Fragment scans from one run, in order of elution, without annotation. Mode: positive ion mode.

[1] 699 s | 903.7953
msms = {503.3749: 200, 537.3874: 337, 538.3956: 511, 539.3975: 230, 565.3893: 544, 566.3932: 339, 607.4071: 239, 625.4269: 511, 626.4290: 200, 903.7965: 999}

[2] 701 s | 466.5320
msms = {211.0044: 53, 466.5327: 999}

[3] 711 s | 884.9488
msms = {531.2378: 81, 549.2493: 48, 559.2380: 71, 591.2614: 999, 592.2645: 332, 608.2629: 186, 609.2707: 441, 610.2721: 115, 869.5592: 133, 870.5619: 49}

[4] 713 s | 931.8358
msms = {503.3707: 241, 565.3881: 540, 566.3932: 306, 566.4309: 263, 593.4289: 768, 594.4312: 320, 607.4082: 404, 608.4144: 380, 653.4675: 426, 931.8353: 999}

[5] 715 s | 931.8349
msms = {503.3741: 328, 565.3886: 880, 566.3937: 364, 593.4274: 460, 594.4307: 550, 606.4008: 265, 607.4098: 530, 608.4164: 262, 653.4642: 385, 931.8376: 999}

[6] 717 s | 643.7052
msms = {157.1591: 82, 215.2167: 51, 373.3770: 696, 374.3781: 260, 640.5832: 80, 641.5574: 57, 643.7067: 999}

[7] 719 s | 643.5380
msms = {261.1807: 65, 373.1649: 49, 373.2271: 43, 373.2808: 618, 374.2847: 284, 375.2798: 84, 387.2963: 66, 388.3081: 47, 643.5370: 999}

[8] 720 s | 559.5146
msms = {515.3265: 35, 559.5137: 999}

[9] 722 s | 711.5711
msms = {233.1864: 62, 237.1601: 53, 313.2850: 70, 488.3815: 83, 531.3149: 70, 644.5488: 48, 709.5315: 53, 711.5720: 999}

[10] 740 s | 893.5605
msms = {539.2430: 999, 540.2491: 417, 541.2131: 60, 541.2474: 139, 593.2643: 56, 611.0827: 57, 616.2554: 118, 890.6060: 60, 891.2795: 77, 893.5610: 465}

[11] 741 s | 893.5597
msms = {539.2437: 999, 540.2463: 479, 541.2479: 96, 571.2739: 39, 583.2433: 44, 610.2755: 32, 615.2582: 43, 616.2546: 33, 891.6124: 29, 893.5590: 283}

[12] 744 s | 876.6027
msms = {533.2546: 105, 534.2601: 138, 592.2729: 92, 593.2759: 266, 594.2808: 333, 595.2845: 130, 871.5800: 59, 872.5810: 999, 873.5828: 776, 874.5873: 169}

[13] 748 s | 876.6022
msms = {533.2560: 114, 534.2607: 185, 535.2606: 89, 593.2777: 323, 594.2816: 333, 595.2833: 165, 871.5735: 83, 872.5821: 999, 873.5856: 889, 874.5869: 219}

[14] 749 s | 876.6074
msms = {533.2570: 75, 534.2596: 227, 592.2650: 77, 593.2774: 394, 594.2816: 434, 595.2864: 174, 871.5729: 67, 872.5839: 999, 873.5848: 716, 874.5937: 263}

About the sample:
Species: Alcyonacea (coral)
Mass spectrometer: maXis 4G
Preparation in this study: Extracts analysed on a maXis 4G Q-TOF mass spectrometer.
Sample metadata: material: coral extract; method: maXis 4G, LC-MS/MS
Title: SIO coral
MassIVE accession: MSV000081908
